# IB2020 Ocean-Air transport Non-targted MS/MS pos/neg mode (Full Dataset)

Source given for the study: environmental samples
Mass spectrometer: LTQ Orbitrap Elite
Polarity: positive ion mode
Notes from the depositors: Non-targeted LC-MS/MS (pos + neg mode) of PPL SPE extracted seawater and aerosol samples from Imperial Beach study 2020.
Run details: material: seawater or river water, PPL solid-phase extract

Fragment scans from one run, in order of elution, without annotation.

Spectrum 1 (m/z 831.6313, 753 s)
x=327.0228 rel=1
x=627.2131 rel=1
x=698.1284 rel=1
x=831.6288 rel=100

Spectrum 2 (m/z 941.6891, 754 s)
x=109.1294 rel=1
x=140.8369 rel=1
x=168.9521 rel=1
x=292.7979 rel=1
x=311.1400 rel=1
x=311.7649 rel=1
x=327.7713 rel=1
x=401.1191 rel=1
x=451.0968 rel=1
x=579.8326 rel=1
x=679.8295 rel=1
x=741.4950 rel=3
x=797.5622 rel=2
x=941.6859 rel=100

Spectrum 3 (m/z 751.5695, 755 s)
x=211.9927 rel=1
x=227.1996 rel=4
x=367.1107 rel=1
x=382.9422 rel=1
x=488.3560 rel=2
x=489.3615 rel=1
x=490.3628 rel=1
x=551.3887 rel=6
x=552.3912 rel=4
x=569.3223 rel=1
x=570.3278 rel=1
x=607.4456 rel=2
x=608.4453 rel=1
x=751.5679 rel=100

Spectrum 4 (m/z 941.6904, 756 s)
x=88.0384 rel=1
x=102.8626 rel=1
x=158.8698 rel=1
x=171.9033 rel=1
x=223.9871 rel=1
x=321.7365 rel=1
x=520.4280 rel=1
x=609.5935 rel=1
x=670.7229 rel=1
x=676.2150 rel=1
x=741.4917 rel=3
x=742.5067 rel=1
x=797.5590 rel=2
x=941.6847 rel=100

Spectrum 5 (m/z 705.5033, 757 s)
x=323.0853 rel=34
x=324.0876 rel=2
x=327.0772 rel=6
x=381.2965 rel=4
x=443.3324 rel=55
x=444.3358 rel=11
x=453.2168 rel=8
x=454.2206 rel=4
x=505.2889 rel=2
x=523.2983 rel=100
x=524.3017 rel=21
x=579.3592 rel=4
x=580.3602 rel=3
x=705.4980 rel=29

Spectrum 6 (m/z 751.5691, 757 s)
x=227.1997 rel=10
x=367.1111 rel=4
x=368.1145 rel=2
x=369.1108 rel=1
x=487.3600 rel=2
x=488.3626 rel=7
x=489.3609 rel=2
x=551.3876 rel=4
x=552.3974 rel=2
x=567.3224 rel=3
x=568.3276 rel=5
x=569.3306 rel=2
x=607.4444 rel=1
x=751.5685 rel=100

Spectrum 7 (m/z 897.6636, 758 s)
x=65.8893 rel=1
x=104.0712 rel=1
x=127.1031 rel=1
x=168.9506 rel=1
x=185.2242 rel=1
x=248.1397 rel=1
x=251.8715 rel=1
x=256.2096 rel=1
x=309.6803 rel=1
x=587.2006 rel=1
x=594.2491 rel=1
x=714.0955 rel=1
x=729.7735 rel=1
x=897.6584 rel=100

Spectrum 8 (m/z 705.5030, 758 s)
x=323.0851 rel=26
x=327.0771 rel=4
x=341.0960 rel=2
x=381.2977 rel=2
x=443.3322 rel=46
x=444.3347 rel=2
x=446.3468 rel=2
x=453.2172 rel=7
x=494.3463 rel=1
x=505.2879 rel=2
x=523.2982 rel=100
x=524.3026 rel=4
x=579.3577 rel=6
x=705.4967 rel=33

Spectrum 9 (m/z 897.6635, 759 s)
x=58.8961 rel=1
x=82.9363 rel=1
x=90.8608 rel=1
x=357.3841 rel=1
x=361.0523 rel=1
x=380.7264 rel=1
x=395.0798 rel=1
x=414.1635 rel=1
x=451.5164 rel=1
x=897.6588 rel=100

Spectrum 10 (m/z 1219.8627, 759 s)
x=61.0534 rel=16
x=67.0086 rel=17
x=87.0672 rel=14
x=97.9838 rel=15
x=98.0264 rel=16
x=216.0708 rel=14
x=261.7706 rel=15
x=344.8629 rel=16
x=373.1935 rel=15
x=381.4331 rel=16
x=493.3871 rel=15
x=887.7496 rel=15
x=926.4274 rel=14
x=1219.8571 rel=100

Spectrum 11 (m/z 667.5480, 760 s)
x=283.2618 rel=3
x=311.2928 rel=3
x=667.5447 rel=100

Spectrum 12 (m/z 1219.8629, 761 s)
x=66.8799 rel=9
x=163.1503 rel=9
x=183.7826 rel=9
x=270.1851 rel=9
x=328.1536 rel=9
x=403.0314 rel=9
x=406.8833 rel=11
x=501.9320 rel=9
x=577.1281 rel=8
x=655.5287 rel=9
x=676.0305 rel=9
x=750.7615 rel=8
x=819.6785 rel=9
x=1219.8569 rel=100

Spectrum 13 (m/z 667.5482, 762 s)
x=283.2611 rel=1
x=311.2934 rel=2
x=667.5424 rel=100

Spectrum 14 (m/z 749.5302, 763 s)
x=104.1051 rel=1
x=227.1984 rel=2
x=323.0842 rel=3
x=367.1109 rel=66
x=368.1168 rel=3
x=425.3220 rel=6
x=469.3472 rel=2
x=487.3581 rel=100
x=488.3610 rel=10
x=549.3112 rel=7
x=567.3238 rel=96
x=567.3877 rel=2
x=568.3270 rel=9
x=749.5247 rel=58

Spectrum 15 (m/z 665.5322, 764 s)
x=665.5298 rel=100

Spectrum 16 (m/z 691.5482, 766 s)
x=691.5447 rel=100
x=691.6492 rel=3
x=691.6930 rel=3

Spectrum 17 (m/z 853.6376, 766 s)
x=64.9441 rel=1
x=68.0291 rel=1
x=124.9535 rel=1
x=125.8737 rel=1
x=132.8964 rel=1
x=145.8692 rel=1
x=149.9920 rel=1
x=212.0512 rel=1
x=426.9935 rel=1
x=527.1188 rel=1
x=664.8894 rel=1
x=763.7203 rel=1
x=853.6335 rel=100

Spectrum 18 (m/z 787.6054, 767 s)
x=562.4504 rel=1
x=563.4578 rel=1
x=787.6016 rel=100

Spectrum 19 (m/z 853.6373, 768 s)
x=58.9264 rel=1
x=85.9600 rel=1
x=90.9862 rel=1
x=184.0113 rel=1
x=278.0364 rel=1
x=331.7879 rel=1
x=337.9269 rel=1
x=372.6553 rel=1
x=378.0024 rel=1
x=421.8736 rel=1
x=475.7798 rel=1
x=568.8018 rel=1
x=640.2430 rel=1
x=853.6329 rel=100

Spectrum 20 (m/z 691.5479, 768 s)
x=691.5449 rel=100
x=691.6932 rel=3

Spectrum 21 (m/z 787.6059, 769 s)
x=787.6023 rel=100
x=787.7252 rel=4
x=787.7809 rel=3

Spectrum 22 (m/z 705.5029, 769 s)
x=172.0277 rel=3
x=176.1116 rel=3
x=194.7892 rel=3
x=214.9753 rel=3
x=221.1310 rel=3
x=323.0852 rel=31
x=352.4116 rel=3
x=364.7667 rel=3
x=443.3311 rel=46
x=453.2133 rel=5
x=523.2979 rel=100
x=579.3538 rel=8
x=665.6500 rel=3
x=705.5012 rel=57

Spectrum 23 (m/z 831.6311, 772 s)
x=51.9312 rel=1
x=82.9531 rel=1
x=191.0724 rel=1
x=227.1985 rel=2
x=283.2614 rel=1
x=327.2380 rel=1
x=397.6876 rel=1
x=640.6647 rel=1
x=647.5327 rel=1
x=663.7250 rel=1
x=760.4464 rel=1
x=775.6981 rel=1
x=794.5692 rel=1
x=831.6290 rel=100

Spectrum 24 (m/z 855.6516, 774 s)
x=94.9071 rel=1
x=312.0070 rel=1
x=579.2152 rel=1
x=600.4074 rel=1
x=627.4344 rel=1
x=674.3641 rel=1
x=686.7484 rel=1
x=817.4723 rel=1
x=853.6216 rel=1
x=855.6459 rel=100

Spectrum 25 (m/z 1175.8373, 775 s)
x=119.8836 rel=5
x=176.8988 rel=4
x=222.8664 rel=4
x=301.7206 rel=4
x=443.2919 rel=7
x=449.1990 rel=4
x=541.7051 rel=5
x=924.8625 rel=4
x=943.0927 rel=4
x=970.5546 rel=5
x=994.4158 rel=4
x=1155.2805 rel=7
x=1161.2300 rel=4
x=1175.8287 rel=100

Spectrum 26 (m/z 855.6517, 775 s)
x=188.9149 rel=1
x=196.0165 rel=1
x=227.1997 rel=1
x=571.3786 rel=1
x=599.4069 rel=1
x=739.7335 rel=1
x=853.6342 rel=13
x=855.6476 rel=100

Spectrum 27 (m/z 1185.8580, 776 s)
x=103.0513 rel=3
x=108.0221 rel=3
x=167.9268 rel=4
x=173.1064 rel=4
x=259.0712 rel=3
x=301.3776 rel=4
x=326.2457 rel=3
x=337.8088 rel=3
x=383.8310 rel=3
x=465.0203 rel=3
x=603.2687 rel=4
x=675.0380 rel=3
x=721.4804 rel=4
x=1185.8508 rel=100

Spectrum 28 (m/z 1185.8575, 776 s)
x=58.0255 rel=2
x=112.9825 rel=2
x=134.1757 rel=2
x=203.2458 rel=2
x=294.7551 rel=2
x=356.2656 rel=2
x=436.6980 rel=2
x=460.1664 rel=2
x=464.7789 rel=2
x=493.9178 rel=2
x=553.7522 rel=2
x=693.3740 rel=2
x=707.9781 rel=2
x=1185.8527 rel=100

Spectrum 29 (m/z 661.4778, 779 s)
x=279.0593 rel=6
x=337.2701 rel=1
x=399.3065 rel=31
x=400.3105 rel=1
x=479.2726 rel=100
x=480.2761 rel=4
x=661.4754 rel=14

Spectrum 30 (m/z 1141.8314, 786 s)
x=70.0527 rel=1
x=324.8794 rel=1
x=352.9322 rel=1
x=502.7480 rel=1
x=532.9090 rel=1
x=538.3203 rel=1
x=580.3466 rel=1
x=581.6629 rel=1
x=711.4760 rel=1
x=787.3414 rel=1
x=900.5023 rel=1
x=910.0331 rel=1
x=1093.4382 rel=1
x=1141.8259 rel=100

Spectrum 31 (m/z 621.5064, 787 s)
x=621.5038 rel=100

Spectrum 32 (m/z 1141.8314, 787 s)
x=154.0630 rel=1
x=260.1051 rel=1
x=349.6739 rel=1
x=413.2468 rel=1
x=457.8491 rel=1
x=561.2213 rel=1
x=623.8437 rel=1
x=806.0294 rel=1
x=848.2830 rel=1
x=1002.6970 rel=1
x=1141.8250 rel=100

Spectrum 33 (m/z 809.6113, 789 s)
x=809.6072 rel=100
x=809.7352 rel=4
x=809.7964 rel=3

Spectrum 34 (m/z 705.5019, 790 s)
x=75.9403 rel=5
x=133.1645 rel=5
x=215.9302 rel=5
x=274.8952 rel=6
x=304.8476 rel=6
x=323.0852 rel=30
x=327.0773 rel=11
x=341.0925 rel=8
x=369.3853 rel=5
x=443.3330 rel=64
x=453.2159 rel=13
x=523.2981 rel=100
x=579.3489 rel=12
x=705.5063 rel=72

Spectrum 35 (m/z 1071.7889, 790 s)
x=437.6943 rel=1
x=1071.7830 rel=100

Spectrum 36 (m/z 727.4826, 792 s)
x=545.2777 rel=1
x=727.4790 rel=100

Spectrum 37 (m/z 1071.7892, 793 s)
x=159.1275 rel=1
x=189.1328 rel=1
x=208.1341 rel=1
x=234.7291 rel=1
x=259.2227 rel=1
x=282.7183 rel=1
x=348.3452 rel=1
x=605.0224 rel=1
x=1071.7827 rel=100

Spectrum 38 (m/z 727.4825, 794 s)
x=726.5118 rel=5
x=727.0172 rel=9
x=727.4797 rel=100

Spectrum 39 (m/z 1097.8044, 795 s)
x=108.9426 rel=1
x=162.9150 rel=1
x=369.2248 rel=1
x=451.9439 rel=1
x=575.8207 rel=1
x=582.7828 rel=1
x=596.8182 rel=1
x=605.5891 rel=1
x=622.0168 rel=1
x=807.6072 rel=1
x=953.0268 rel=1
x=956.0253 rel=1
x=1074.8525 rel=1
x=1097.7990 rel=100

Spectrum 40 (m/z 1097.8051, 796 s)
x=262.0338 rel=1
x=909.6216 rel=1
x=1097.7988 rel=100

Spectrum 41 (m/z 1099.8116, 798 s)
x=1097.7990 rel=100
x=1099.8051 rel=78

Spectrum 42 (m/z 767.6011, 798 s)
x=483.3235 rel=1
x=511.3524 rel=1
x=539.3890 rel=1
x=567.4163 rel=1
x=767.5966 rel=100

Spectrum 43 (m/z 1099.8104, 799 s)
x=1097.7991 rel=93
x=1099.8046 rel=100

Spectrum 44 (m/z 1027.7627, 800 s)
x=77.0820 rel=1
x=199.0677 rel=1
x=385.8645 rel=1
x=454.9661 rel=1
x=951.6271 rel=1
x=1027.7573 rel=100

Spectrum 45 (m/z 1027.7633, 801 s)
x=1027.7571 rel=100
x=1027.9435 rel=4
x=1028.0239 rel=4

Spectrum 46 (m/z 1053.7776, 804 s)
x=104.0759 rel=1
x=192.0970 rel=1
x=215.9024 rel=1
x=258.0062 rel=1
x=363.2919 rel=1
x=399.2693 rel=1
x=531.3417 rel=1
x=550.7659 rel=1
x=632.4409 rel=1
x=651.2422 rel=1
x=736.4760 rel=1
x=769.6694 rel=1
x=969.9152 rel=1
x=1053.7723 rel=100

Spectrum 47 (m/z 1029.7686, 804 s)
x=782.9258 rel=1
x=901.0571 rel=1
x=1027.7631 rel=6
x=1029.7634 rel=100

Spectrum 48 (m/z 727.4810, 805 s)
x=545.2759 rel=1
x=727.4792 rel=100

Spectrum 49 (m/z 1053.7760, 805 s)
x=355.7833 rel=1
x=399.2659 rel=1
x=821.1044 rel=1
x=1053.7729 rel=100

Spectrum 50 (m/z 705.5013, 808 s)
x=57.9394 rel=6
x=63.0829 rel=6
x=88.9912 rel=5
x=245.2488 rel=6
x=302.1596 rel=6
x=323.0831 rel=16
x=327.0749 rel=11
x=437.7649 rel=6
x=443.3285 rel=26
x=453.2135 rel=13
x=523.2949 rel=40
x=579.3501 rel=11
x=630.3524 rel=6
x=705.5033 rel=100

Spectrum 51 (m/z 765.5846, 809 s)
x=765.5812 rel=100
x=765.6996 rel=4
x=765.7535 rel=3
x=765.8295 rel=3

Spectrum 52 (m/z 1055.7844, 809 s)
x=1053.7723 rel=100
x=1053.9634 rel=4
x=1055.7788 rel=77

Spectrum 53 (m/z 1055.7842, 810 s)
x=1053.7732 rel=100
x=1053.9641 rel=5
x=1054.0547 rel=5
x=1055.7793 rel=78

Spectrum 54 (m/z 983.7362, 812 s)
x=51.9315 rel=1
x=74.0191 rel=1
x=88.0648 rel=1
x=103.8625 rel=1
x=152.0201 rel=1
x=165.8043 rel=1
x=311.9775 rel=1
x=339.3215 rel=1
x=401.8365 rel=1
x=548.6789 rel=1
x=597.7062 rel=1
x=770.3594 rel=1
x=812.5815 rel=1
x=983.7311 rel=100

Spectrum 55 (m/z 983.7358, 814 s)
x=983.7307 rel=100
x=983.9006 rel=4
x=983.9830 rel=4

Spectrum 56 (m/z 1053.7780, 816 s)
x=57.0318 rel=1
x=108.1126 rel=1
x=282.9115 rel=1
x=319.0884 rel=1
x=573.1963 rel=1
x=738.3230 rel=1
x=750.5020 rel=1
x=807.3927 rel=2
x=834.5107 rel=1
x=850.9949 rel=1
x=928.6789 rel=1
x=938.9007 rel=1
x=1004.5500 rel=1
x=1053.7733 rel=100

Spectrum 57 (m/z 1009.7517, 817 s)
x=65.9391 rel=8
x=110.8771 rel=8
x=124.9356 rel=10
x=196.8053 rel=10
x=244.1188 rel=10
x=285.8803 rel=9
x=433.6977 rel=9
x=520.0751 rel=9
x=699.9966 rel=10
x=912.5027 rel=9
x=969.9020 rel=10
x=971.4830 rel=9
x=1009.7441 rel=100

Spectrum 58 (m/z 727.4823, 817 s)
x=545.2780 rel=1
x=727.4796 rel=100

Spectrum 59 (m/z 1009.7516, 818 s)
x=86.0753 rel=1
x=189.0531 rel=1
x=244.9618 rel=1
x=387.6609 rel=1
x=399.0880 rel=1
x=399.2722 rel=1
x=443.2938 rel=2
x=487.3227 rel=1
x=718.1447 rel=1
x=746.7222 rel=1
x=1009.7459 rel=100

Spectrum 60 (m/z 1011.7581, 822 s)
x=1009.7470 rel=100
x=1009.9240 rel=4
x=1011.7527 rel=74

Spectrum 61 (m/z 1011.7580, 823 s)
x=1009.7472 rel=100
x=1009.9253 rel=4
x=1011.7533 rel=79

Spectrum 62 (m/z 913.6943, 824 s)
x=78.0681 rel=1
x=80.0582 rel=1
x=96.1131 rel=1
x=227.2006 rel=1
x=231.7703 rel=1
x=301.9365 rel=1
x=309.2785 rel=1
x=429.2943 rel=1
x=505.2418 rel=1
x=569.6528 rel=1
x=659.1794 rel=1
x=742.2485 rel=1
x=913.6894 rel=100

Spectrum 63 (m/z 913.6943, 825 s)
x=65.0001 rel=1
x=100.8839 rel=1
x=152.0224 rel=1
x=154.1172 rel=1
x=182.8751 rel=1
x=584.6011 rel=1
x=585.7031 rel=1
x=819.9615 rel=1
x=857.4629 rel=1
x=906.2890 rel=1
x=913.6899 rel=100

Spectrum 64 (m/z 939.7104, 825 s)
x=75.0403 rel=1
x=89.9503 rel=1
x=93.0240 rel=1
x=97.9125 rel=1
x=154.1187 rel=1
x=194.2275 rel=1
x=286.9062 rel=1
x=339.3244 rel=3
x=447.9475 rel=1
x=586.4830 rel=1
x=615.7950 rel=1
x=834.0909 rel=1
x=890.6946 rel=1
x=939.7056 rel=100

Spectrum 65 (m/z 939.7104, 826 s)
x=126.0833 rel=1
x=239.1191 rel=1
x=339.3246 rel=1
x=500.9945 rel=1
x=665.0233 rel=1
x=759.1273 rel=1
x=939.7064 rel=100

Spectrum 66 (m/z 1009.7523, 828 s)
x=1009.7472 rel=100
x=1009.9257 rel=3
x=1010.0088 rel=3

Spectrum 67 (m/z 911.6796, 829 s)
x=83.9564 rel=1
x=169.1052 rel=1
x=223.1737 rel=2
x=380.2219 rel=1
x=407.3963 rel=1
x=508.2042 rel=1
x=537.0054 rel=1
x=654.4935 rel=1
x=683.9766 rel=1
x=709.1238 rel=1
x=711.4837 rel=2
x=835.1970 rel=1
x=910.1082 rel=2
x=911.6741 rel=100

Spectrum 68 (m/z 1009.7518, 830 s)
x=82.9326 rel=1
x=86.9863 rel=1
x=249.0797 rel=1
x=280.2448 rel=1
x=306.8227 rel=1
x=392.2638 rel=1
x=446.2466 rel=1
x=523.2735 rel=1
x=584.6000 rel=1
x=588.1736 rel=1
x=603.8101 rel=1
x=763.0897 rel=1
x=877.5732 rel=1
x=1009.7474 rel=100

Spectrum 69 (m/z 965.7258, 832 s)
x=54.9161 rel=4
x=112.8951 rel=4
x=134.0172 rel=4
x=173.8670 rel=4
x=223.8706 rel=4
x=261.1045 rel=4
x=356.6975 rel=4
x=381.7832 rel=4
x=504.1812 rel=4
x=539.3500 rel=4
x=649.3589 rel=4
x=759.9923 rel=4
x=769.6301 rel=4
x=965.7195 rel=100

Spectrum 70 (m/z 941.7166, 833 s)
x=939.7050 rel=13
x=941.7111 rel=100

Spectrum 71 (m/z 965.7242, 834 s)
x=965.7209 rel=100
x=965.8857 rel=5
x=965.9664 rel=4

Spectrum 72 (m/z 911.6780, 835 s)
x=103.0324 rel=1
x=144.9030 rel=1
x=163.1313 rel=1
x=236.9523 rel=1
x=264.7380 rel=1
x=312.8178 rel=1
x=372.2272 rel=1
x=420.9460 rel=1
x=470.3039 rel=1
x=555.3862 rel=2
x=578.8455 rel=1
x=684.7599 rel=1
x=905.0252 rel=1
x=911.6744 rel=100

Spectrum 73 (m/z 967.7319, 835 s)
x=965.7205 rel=26
x=967.7264 rel=100

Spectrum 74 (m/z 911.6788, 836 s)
x=79.0231 rel=1
x=120.8527 rel=1
x=124.1491 rel=1
x=173.1713 rel=1
x=180.8830 rel=1
x=191.8557 rel=1
x=315.7270 rel=1
x=488.9934 rel=1
x=531.9088 rel=1
x=536.6523 rel=1
x=612.5850 rel=1
x=711.4910 rel=2
x=740.1649 rel=1
x=911.6735 rel=100

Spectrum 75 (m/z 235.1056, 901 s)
x=111.0529 rel=17
x=133.1005 rel=2
x=147.1160 rel=2
x=151.0383 rel=51
x=175.0740 rel=4
x=175.1109 rel=4
x=179.1066 rel=4
x=189.0899 rel=3
x=189.1268 rel=3
x=193.1210 rel=2
x=207.1005 rel=3
x=217.0841 rel=3
x=217.1214 rel=4
x=235.1043 rel=100
